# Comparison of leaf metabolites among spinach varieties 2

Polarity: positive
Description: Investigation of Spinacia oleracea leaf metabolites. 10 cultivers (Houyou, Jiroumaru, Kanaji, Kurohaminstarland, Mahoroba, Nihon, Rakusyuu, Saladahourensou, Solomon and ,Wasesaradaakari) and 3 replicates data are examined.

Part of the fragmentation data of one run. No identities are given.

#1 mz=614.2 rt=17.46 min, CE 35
  279.2 | 13
  336.3 | 16
  351.3 | 22
  369.4 | 42
  399.3 | 56
  400.7 | 30
  402.1 | 25
  437.2 | 13
  438.2 | 17
  448.0 | 18
  449.3 | 22
  451.1 | 45
  452.2 | 50
  468.8 | 40
  481.2 | 13
  485.5 | 13
  488.5 | 14
  519.4 | 14
  525.3 | 24
  547.2 | 12
  558.4 | 35
  566.4 | 18
  569.8 | 18
  574.8 | 17
  577.4 | 14
  581.3 | 23
  586.3 | 14
  587.5 | 15
  588.5 | 23
  590.9 | 89
  595.6 | 15
  596.5 | 100
  597.3 | 31
  599.6 | 26
  601.5 | 24
  603.6 | 24

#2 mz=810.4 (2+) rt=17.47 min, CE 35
  290.3 | 2
  308.2 | 4
  421.4 | 3
  456.2 | 2
  509.4 | 3
  538.3 | 3
  555.3 | 3
  657.3 | 2
  665.8 | 15
  666.6 | 11
  671.7 | 8
  680.1 | 89
  680.9 | 7
  722.7 | 22
  723.5 | 3
  727.4 | 3
  728.2 | 6
  736.3 | 100
  737.0 | 84
  788.1 | 34
  789.0 | 5
  792.8 | 8
  793.7 | 11
  801.4 | 2
  802.1 | 3
  994.3 | 5
  995.4 | 3
  1065.5 | 9
  1066.5 | 7
  1164.5 | 32
  1165.5 | 16
  1166.7 | 4
  1221.6 | 13
  1222.7 | 7
  1223.6 | 3
  1358.6 | 2

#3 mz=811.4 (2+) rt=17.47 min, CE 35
  308.2 | 2
  439.3 | 2
  456.2 | 2
  538.3 | 2
  657.7 | 1
  666.1 | 14
  667.0 | 3
  680.2 | 49
  680.9 | 10
  681.6 | 1
  682.2 | 2
  722.5 | 8
  723.1 | 8
  727.7 | 4
  736.7 | 100
  737.5 | 30
  780.2 | 1
  788.2 | 22
  789.1 | 5
  793.1 | 5
  794.0 | 4
  794.9 | 1
  801.8 | 6
  802.6 | 2
  994.5 | 3
  995.5 | 2
  1065.5 | 6
  1066.6 | 4
  1067.5 | 1
  1147.5 | 1
  1164.5 | 16
  1165.6 | 12
  1166.6 | 5
  1221.5 | 5
  1222.6 | 5
  1223.6 | 2

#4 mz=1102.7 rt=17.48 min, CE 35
  339.2 | 7
  357.2 | 5
  367.0 | 4
  372.3 | 4
  391.4 | 4
  392.2 | 3
  485.3 | 22
  486.3 | 18
  487.3 | 5
  504.2 | 5
  505.3 | 5
  514.3 | 3
  536.4 | 4
  537.4 | 3
  607.4 | 6
  608.3 | 9
  632.4 | 3
  647.3 | 31
  648.4 | 32
  665.3 | 78
  666.3 | 100
  745.7 | 4
  834.4 | 3
  860.6 | 3
  891.8 | 11
  892.5 | 10
  893.4 | 7
  970.4 | 3
  971.4 | 7
  988.6 | 3
  989.6 | 8
  1043.8 | 9
  1044.6 | 19
  1074.6 | 3
  1083.8 | 12
  1084.7 | 42

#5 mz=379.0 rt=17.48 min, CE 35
  310.0 | 33
  311.0 | 100

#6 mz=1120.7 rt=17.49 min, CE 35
  348.3 | 13
  553.6 | 40
  765.1 | 36
  926.0 | 41
  948.7 | 18
  990.3 | 12
  994.6 | 17
  1047.0 | 76
  1077.4 | 100
  1095.6 | 46

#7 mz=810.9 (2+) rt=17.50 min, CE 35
  308.3 | 3
  421.3 | 2
  439.2 | 2
  456.2 | 2
  555.6 | 2
  657.5 | 2
  666.0 | 17
  667.0 | 2
  671.0 | 1
  679.8 | 28
  680.5 | 28
  722.4 | 8
  723.1 | 7
  727.7 | 4
  728.5 | 1
  736.6 | 100
  737.5 | 14
  764.2 | 1
  780.1 | 1
  787.9 | 12
  788.6 | 9
  793.2 | 8
  794.0 | 4
  795.3 | 1
  801.7 | 4
  994.5 | 4
  995.5 | 1
  1065.4 | 9
  1066.5 | 5
  1067.7 | 1
  1164.4 | 19
  1165.6 | 10
  1166.5 | 4
  1221.6 | 9
  1222.5 | 7
  1223.6 | 1

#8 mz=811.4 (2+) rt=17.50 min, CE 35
  308.1 | 2
  456.3 | 2
  538.3 | 2
  666.3 | 17
  671.8 | 2
  680.3 | 51
  681.1 | 13
  722.4 | 3
  723.1 | 12
  727.3 | 1
  728.2 | 5
  729.3 | 2
  736.8 | 100
  737.5 | 33
  738.3 | 2
  780.6 | 1
  788.3 | 15
  789.2 | 7
  793.2 | 4
  793.8 | 5
  794.5 | 3
  802.2 | 4
  994.5 | 2
  995.5 | 4
  1065.5 | 5
  1066.5 | 6
  1067.5 | 2
  1137.7 | 1
  1164.6 | 11
  1165.6 | 17
  1166.6 | 7
  1167.6 | 1
  1221.7 | 4
  1222.7 | 6
  1223.7 | 2
  1359.8 | 1

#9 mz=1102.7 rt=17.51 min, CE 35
  339.3 | 6
  357.1 | 2
  372.2 | 4
  485.4 | 23
  486.3 | 15
  487.2 | 6
  505.2 | 2
  514.2 | 3
  598.3 | 3
  599.4 | 2
  607.3 | 9
  608.4 | 6
  632.2 | 3
  633.5 | 3
  647.2 | 25
  648.2 | 18
  665.3 | 100
  666.2 | 76
  746.4 | 3
  835.3 | 3
  873.1 | 2
  874.2 | 4
  875.2 | 4
  876.2 | 2
  891.7 | 4
  892.5 | 9
  893.5 | 5
  970.6 | 3
  971.5 | 9
  988.6 | 3
  989.3 | 4
  1043.4 | 9
  1044.4 | 21
  1074.4 | 5
  1083.6 | 13
  1084.7 | 32

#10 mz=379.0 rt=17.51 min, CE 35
  310.0 | 31
  311.0 | 100

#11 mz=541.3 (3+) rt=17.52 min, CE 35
  456.3 | 2
  484.0 | 1
  491.6 | 18
  498.0 | 4
  504.2 | 2
  509.9 | 14
  520.4 | 1
  524.5 | 1
  525.9 | 3
  530.2 | 3
  532.4 | 1
  583.1 | 3
  597.9 | 1
  626.3 | 2
  679.7 | 1
  680.4 | 3
  728.3 | 1
  736.8 | 100
  737.5 | 20
  829.2 | 1
  937.4 | 1
  1136.8 | 1
  1223.4 | 1

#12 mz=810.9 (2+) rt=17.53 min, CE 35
  308.2 | 3
  439.0 | 1
  456.2 | 2
  538.3 | 2
  555.3 | 1
  609.4 | 2
  626.2 | 2
  665.9 | 8
  666.5 | 6
  671.5 | 2
  680.0 | 53
  680.9 | 5
  682.6 | 1
  722.4 | 9
  723.1 | 8
  727.6 | 5
  728.5 | 1
  736.6 | 100
  737.5 | 8
  779.4 | 1
  788.1 | 19
  789.0 | 2
  793.1 | 6
  794.0 | 3
  795.3 | 1
  801.7 | 6
  994.5 | 4
  995.5 | 2
  1065.4 | 8
  1066.5 | 3
  1164.5 | 17
  1165.5 | 10
  1166.5 | 2
  1221.6 | 6
  1222.5 | 5
  1223.6 | 1

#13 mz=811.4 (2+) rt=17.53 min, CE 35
  308.3 | 2
  407.2 | 1
  421.4 | 2
  439.3 | 2
  456.2 | 2
  538.2 | 2
  555.3 | 1
  666.2 | 13
  667.0 | 3
  679.8 | 13
  680.5 | 49
  681.6 | 3
  722.8 | 13
  723.8 | 2
  727.8 | 2
  728.5 | 3
  736.8 | 100
  737.5 | 23
  779.7 | 1
  788.2 | 16
  789.1 | 8
  793.3 | 5
  794.1 | 8
  801.9 | 6
  802.6 | 2
  994.5 | 2
  995.5 | 3
  1065.5 | 6
  1066.4 | 7
  1067.5 | 1
  1164.6 | 11
  1165.5 | 13
  1166.5 | 5
  1221.7 | 5
  1222.6 | 7
  1223.7 | 2

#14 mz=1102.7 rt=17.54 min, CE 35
  339.3 | 8
  357.3 | 4
  372.3 | 4
  485.3 | 21
  486.3 | 23
  487.4 | 3
  504.1 | 8
  514.3 | 4
  536.4 | 4
  598.2 | 4
  599.2 | 4
  607.3 | 15
  608.3 | 9
  620.4 | 3
  633.4 | 7
  637.2 | 3
  647.3 | 41
  648.3 | 27
  665.3 | 94
  666.3 | 100
  713.2 | 3
  746.4 | 4
  779.6 | 4
  834.5 | 3
  876.4 | 4
  891.5 | 5
  892.3 | 11
  893.2 | 4
  970.5 | 3
  971.6 | 7
  989.5 | 6
  1043.6 | 7
  1044.5 | 28
  1074.6 | 5
  1083.7 | 12
  1084.7 | 42

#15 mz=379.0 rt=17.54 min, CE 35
  310.0 | 33
  311.0 | 100

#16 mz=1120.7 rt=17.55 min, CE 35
  555.2 | 12
  750.6 | 5
  778.4 | 20
  797.4 | 20
  857.1 | 17
  879.6 | 5
  897.1 | 38
  946.2 | 20
  949.3 | 45
  976.5 | 23
  986.8 | 14
  989.4 | 38
  990.1 | 100
  1010.6 | 62
  1089.2 | 27
  1093.6 | 27

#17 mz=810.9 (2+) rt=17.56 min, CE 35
  308.2 | 2
  439.2 | 2
  456.2 | 2
  538.2 | 2
  555.4 | 2
  626.4 | 1
  666.2 | 13
  671.2 | 3
  679.8 | 33
  680.5 | 27
  722.5 | 9
  723.1 | 7
  727.7 | 5
  728.5 | 2
  736.6 | 100
  737.4 | 9
  788.1 | 21
  789.1 | 3
  792.9 | 2
  793.7 | 10
  801.8 | 6
  994.4 | 5
  995.4 | 2
  1037.4 | 1
  1065.5 | 9
  1066.5 | 4
  1067.5 | 1
  1137.7 | 1
  1164.5 | 16
  1165.6 | 10
  1166.6 | 3
  1221.6 | 8
  1222.6 | 5
  1358.7 | 1

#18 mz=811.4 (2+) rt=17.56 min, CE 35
  308.2 | 3
  421.3 | 1
  439.2 | 2
  456.3 | 2
  538.3 | 2
  666.1 | 13
  667.1 | 5
  671.3 | 1
  672.0 | 1
  680.2 | 54
  680.9 | 14
  681.6 | 2
  722.8 | 12
  723.5 | 2
  728.2 | 5
  729.2 | 2
  736.7 | 100
  737.5 | 29
  787.8 | 6
  788.7 | 22
  793.3 | 6
  794.1 | 9
  801.3 | 1
  802.1 | 7
  994.5 | 2
  995.3 | 2
  1065.5 | 5
  1066.5 | 7
  1067.6 | 2
  1164.5 | 11
  1165.5 | 15
  1166.5 | 7
  1221.5 | 4
  1222.6 | 6
  1223.5 | 1
  1359.6 | 1

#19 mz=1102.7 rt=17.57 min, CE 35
  339.3 | 10
  372.3 | 3
  391.3 | 4
  485.3 | 22
  486.4 | 23
  487.5 | 4
  504.2 | 7
  505.2 | 4
  514.2 | 5
  536.2 | 3
  599.4 | 5
  607.4 | 11
  608.5 | 4
  632.4 | 4
  647.4 | 33
  648.4 | 27
  665.3 | 100
  666.4 | 89
  745.5 | 3
  746.3 | 4
  834.4 | 5
  873.5 | 3
  874.4 | 4
  875.5 | 3
  891.5 | 6
  892.5 | 13
  893.6 | 5
  970.5 | 5
  971.6 | 3
  988.6 | 4
  989.5 | 3
  1043.4 | 10
  1044.5 | 23
  1073.6 | 4
  1083.8 | 20
  1084.7 | 26

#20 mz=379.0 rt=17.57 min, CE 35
  310.0 | 31
  311.0 | 100

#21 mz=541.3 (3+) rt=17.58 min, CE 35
  404.8 | 2
  482.4 | 2
  484.1 | 2
  491.6 | 15
  498.1 | 5
  509.9 | 15
  525.9 | 10
  529.1 | 1
  555.4 | 2
  583.3 | 2
  626.5 | 1
  627.3 | 1
  680.1 | 4
  727.6 | 1
  736.8 | 100

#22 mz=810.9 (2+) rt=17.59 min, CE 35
  290.3 | 2
  308.2 | 4
  421.2 | 3
  439.3 | 3
  456.2 | 4
  533.7 | 3
  538.3 | 3
  609.3 | 3
  657.8 | 2
  666.0 | 18
  671.3 | 4
  680.0 | 78
  680.9 | 9
  722.7 | 24
  723.5 | 2
  727.7 | 8
  736.3 | 100
  737.0 | 83
  738.2 | 2
  780.5 | 2
  788.1 | 28
  789.0 | 6
  793.1 | 7
  794.0 | 7
  801.7 | 8
  994.4 | 6
  995.4 | 2
  1065.5 | 11
  1066.4 | 6
  1136.6 | 3
  1164.5 | 31
  1165.5 | 17
  1166.8 | 4
  1221.6 | 12
  1222.6 | 8
  1358.7 | 2

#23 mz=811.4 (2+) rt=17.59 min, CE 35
  308.2 | 3
  421.2 | 1
  439.2 | 2
  456.4 | 2
  665.6 | 2
  666.2 | 11
  666.9 | 3
  671.4 | 2
  679.8 | 15
  680.5 | 48
  681.4 | 3
  722.4 | 6
  723.2 | 9
  728.0 | 4
  728.9 | 1
  736.8 | 100
  737.6 | 25
  780.0 | 1
  788.3 | 19
  788.9 | 6
  789.6 | 2
  793.2 | 6
  794.0 | 4
  801.9 | 6
  994.5 | 2
  995.5 | 3
  1065.5 | 6
  1066.5 | 5
  1067.5 | 2
  1164.7 | 11
  1165.6 | 12
  1166.6 | 5
  1221.5 | 4
  1222.5 | 6
  1223.6 | 2
  1359.8 | 2

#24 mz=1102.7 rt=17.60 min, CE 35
  339.1 | 7
  340.1 | 4
  357.4 | 2
  372.2 | 4
  391.4 | 3
  485.4 | 25
  486.3 | 19
  487.3 | 6
  504.2 | 8
  515.4 | 4
  598.2 | 2
  599.3 | 3
  607.4 | 5
  608.3 | 9
  620.4 | 4
  633.4 | 3
  647.3 | 25
  648.4 | 29
  665.3 | 75
  666.4 | 100
  746.2 | 4
  834.5 | 3
  858.5 | 3
  874.4 | 3
  875.1 | 3
  876.5 | 3
  891.4 | 5
  892.3 | 15
  893.3 | 6
  922.8 | 3
  971.5 | 10
  989.6 | 6
  1044.3 | 38
  1074.5 | 7
  1083.7 | 4
  1084.6 | 52

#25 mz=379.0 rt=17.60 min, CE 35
  310.0 | 31
  311.0 | 100

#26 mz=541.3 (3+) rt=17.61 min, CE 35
  326.4 | 1
  347.1 | 1
  393.3 | 1
  404.8 | 2
  405.9 | 1
  456.3 | 2
  481.2 | 1
  490.0 | 1
  491.3 | 23
  497.9 | 5
  510.0 | 17
  516.8 | 4
  524.6 | 3
  526.0 | 14
  530.8 | 3
  532.0 | 2
  569.6 | 1
  582.8 | 2
  583.4 | 2
  613.6 | 1
  626.2 | 1
  644.4 | 1
  648.8 | 1
  680.3 | 9
  702.9 | 1
  725.8 | 1
  728.6 | 2
  736.8 | 100
  737.5 | 24
  748.8 | 1
  809.6 | 3
  812.8 | 2
  814.2 | 1
  1222.6 | 1

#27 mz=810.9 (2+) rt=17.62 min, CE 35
  308.2 | 3
  421.4 | 1
  439.2 | 2
  456.2 | 2
  609.2 | 1
  626.6 | 1
  666.1 | 13
  671.5 | 1
  680.2 | 48
  722.6 | 12
  723.6 | 2
  727.6 | 3
  728.6 | 2
  736.6 | 100
  737.5 | 5
  788.1 | 16
  789.1 | 3
  793.1 | 7
  793.8 | 5
  794.5 | 1
  801.5 | 4
  994.5 | 4
  995.5 | 1
  1065.5 | 8
  1066.5 | 4
  1136.6 | 1
  1164.5 | 18
  1165.7 | 6
  1166.7 | 2
  1221.5 | 6
  1222.6 | 3
  1358.7 | 1

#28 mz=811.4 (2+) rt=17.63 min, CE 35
  308.2 | 3
  439.2 | 2
  456.3 | 2
  538.3 | 3
  555.3 | 2
  626.5 | 2
  665.9 | 5
  666.5 | 8
  667.5 | 2
  680.2 | 55
  681.0 | 12
  722.7 | 10
  723.5 | 3
  727.9 | 7
  736.3 | 39
  737.1 | 100
  737.9 | 4
  779.7 | 2
  788.5 | 27
  793.4 | 6
  794.1 | 4
  801.8 | 7
  802.4 | 3
  994.5 | 5
  995.4 | 4
  1065.5 | 6
  1066.5 | 8
  1067.6 | 2
  1137.7 | 2
  1164.5 | 15
  1165.6 | 15
  1166.6 | 6
  1221.6 | 6
  1222.7 | 7
  1223.6 | 2
  1359.6 | 1

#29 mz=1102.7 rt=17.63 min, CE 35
  339.2 | 6
  372.3 | 4
  391.4 | 4
  485.3 | 25
  486.3 | 21
  487.3 | 7
  504.3 | 7
  514.3 | 3
  536.4 | 5
  537.3 | 3
  598.3 | 3
  607.3 | 9
  608.5 | 8
  632.4 | 5
  647.3 | 37
  648.4 | 32
  664.5 | 5
  665.3 | 100
  666.4 | 99
  713.1 | 4
  779.4 | 4
  834.1 | 4
  835.2 | 4
  874.7 | 4
  891.5 | 5
  892.6 | 15
  893.5 | 5
  970.5 | 4
  971.5 | 11
  988.3 | 4
  989.4 | 7
  1043.5 | 3
  1044.5 | 25
  1074.6 | 5
  1083.6 | 14
  1084.7 | 54

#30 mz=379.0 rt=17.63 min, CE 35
  310.0 | 32
  311.0 | 100

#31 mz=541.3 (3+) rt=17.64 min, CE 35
  456.3 | 2
  482.3 | 4
  491.7 | 8
  497.7 | 2
  498.3 | 3
  510.1 | 9
  511.0 | 1
  525.9 | 3
  528.3 | 1
  533.5 | 1
  583.4 | 2
  597.3 | 2
  626.2 | 1
  680.3 | 2
  728.4 | 1
  736.7 | 100
  737.4 | 18
  738.4 | 2

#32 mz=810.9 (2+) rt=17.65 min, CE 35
  308.3 | 4
  421.2 | 1
  439.2 | 2
  456.3 | 2
  538.5 | 1
  555.3 | 1
  657.4 | 1
  665.8 | 8
  666.5 | 6
  671.7 | 2
  679.8 | 31
  680.5 | 30
  722.4 | 8
  723.0 | 7
  727.7 | 6
  728.6 | 2
  736.6 | 100
  737.5 | 9
  780.5 | 2
  787.9 | 10
  788.5 | 14
  792.8 | 3
  793.4 | 5
  794.1 | 4
  801.4 | 2
  802.0 | 3
  994.4 | 6
  995.6 | 2
  1065.4 | 8
  1066.5 | 4
  1164.5 | 17
  1165.5 | 11
  1166.6 | 3
  1221.6 | 8
  1222.6 | 6
  1358.6 | 2

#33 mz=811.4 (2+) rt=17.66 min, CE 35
  308.3 | 3
  407.4 | 1
  439.3 | 2
  456.2 | 3
  665.8 | 4
  666.5 | 12
  667.4 | 2
  671.6 | 3
  680.2 | 46
  680.9 | 20
  722.8 | 12
  723.7 | 4
  727.6 | 4
  728.5 | 2
  736.7 | 100
  737.5 | 29
  779.9 | 2
  787.8 | 4
  788.5 | 20
  789.5 | 3
  793.6 | 10
  794.4 | 1
  801.8 | 6
  802.7 | 3
  994.4 | 2
  995.5 | 3
  1065.5 | 5
  1066.5 | 8
  1137.5 | 2
  1164.6 | 10
  1165.6 | 15
  1166.6 | 6
  1221.7 | 4
  1222.6 | 6
  1223.6 | 4
  1359.8 | 2

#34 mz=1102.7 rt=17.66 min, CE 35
  338.6 | 3
  339.3 | 4
  357.3 | 3
  391.5 | 4
  438.3 | 2
  485.2 | 21
  486.3 | 27
  487.3 | 8
  504.1 | 5
  515.3 | 3
  598.3 | 4
  599.4 | 3
  607.4 | 11
  608.5 | 9
  632.3 | 4
  633.3 | 3
  647.3 | 24
  648.4 | 33
  665.4 | 97
  666.4 | 100
  745.8 | 4
  746.5 | 4
  835.1 | 4
  859.3 | 3
  874.5 | 4
  891.5 | 6
  892.6 | 12
  893.5 | 9
  971.6 | 10
  989.6 | 7
  1043.4 | 9
  1044.5 | 29
  1073.7 | 3
  1074.7 | 4
  1083.7 | 16
  1084.7 | 40

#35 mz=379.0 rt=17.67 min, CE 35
  310.0 | 31
  311.0 | 100

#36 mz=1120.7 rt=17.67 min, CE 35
  471.5 | 29
  738.6 | 26
  778.0 | 40
  779.2 | 15
  790.0 | 63
  851.3 | 13
  863.8 | 39
  877.9 | 92
  879.4 | 100
  969.8 | 52
  988.0 | 45
  990.1 | 92
  1007.8 | 35

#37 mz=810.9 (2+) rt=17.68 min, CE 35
  308.2 | 2
  421.4 | 1
  439.2 | 3
  456.2 | 2
  538.4 | 2
  609.2 | 1
  658.0 | 2
  666.1 | 13
  671.3 | 1
  680.2 | 50
  682.5 | 1
  722.6 | 17
  727.8 | 5
  736.6 | 100
  737.4 | 9
  780.0 | 1
  780.8 | 1
  787.8 | 6
  788.5 | 9
  793.2 | 7
  794.1 | 5
  801.8 | 3
  994.5 | 2
  995.7 | 1
  1065.5 | 7
  1066.6 | 4
  1136.5 | 1
  1164.6 | 15
  1165.6 | 9
  1166.6 | 2
  1221.6 | 7
  1222.6 | 4
  1223.6 | 1
  1358.5 | 1

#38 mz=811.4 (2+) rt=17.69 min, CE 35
  290.2 | 1
  308.2 | 3
  439.1 | 1
  456.3 | 2
  555.3 | 1
  666.2 | 13
  666.9 | 4
  671.6 | 2
  680.2 | 44
  681.0 | 11
  682.2 | 1
  722.8 | 13
  723.4 | 3
  728.0 | 7
  736.7 | 100
  737.5 | 31
  780.5 | 1
  788.3 | 19
  789.1 | 6
  793.2 | 6
  793.8 | 6
  794.4 | 2
  801.9 | 6
  802.6 | 2
  994.5 | 3
  995.5 | 3
  1065.5 | 4
  1066.5 | 7
  1067.5 | 2
  1164.5 | 10
  1165.5 | 17
  1166.6 | 4
  1221.6 | 3
  1222.5 | 6
  1223.5 | 2
  1359.7 | 2

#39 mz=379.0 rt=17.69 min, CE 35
  310.0 | 32
  311.0 | 100

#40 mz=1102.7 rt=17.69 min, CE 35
  339.2 | 6
  340.2 | 4
  391.3 | 6
  392.4 | 2
  457.0 | 2
  485.3 | 23
  486.3 | 21
  487.2 | 4
  504.3 | 5
  505.4 | 4
  514.4 | 3
  536.3 | 3
  599.5 | 3
  607.3 | 10
  608.3 | 9
  619.3 | 2
  632.3 | 3
  647.4 | 33
  648.3 | 31
  665.3 | 78
  666.3 | 100
  730.3 | 2
  745.9 | 3
  874.2 | 3
  891.7 | 6
  892.4 | 10
  893.4 | 13
  970.3 | 3
  971.5 | 6
  989.5 | 6
  1043.3 | 5
  1044.5 | 35
  1058.7 | 3
  1074.6 | 9
  1084.0 | 17
  1084.7 | 36
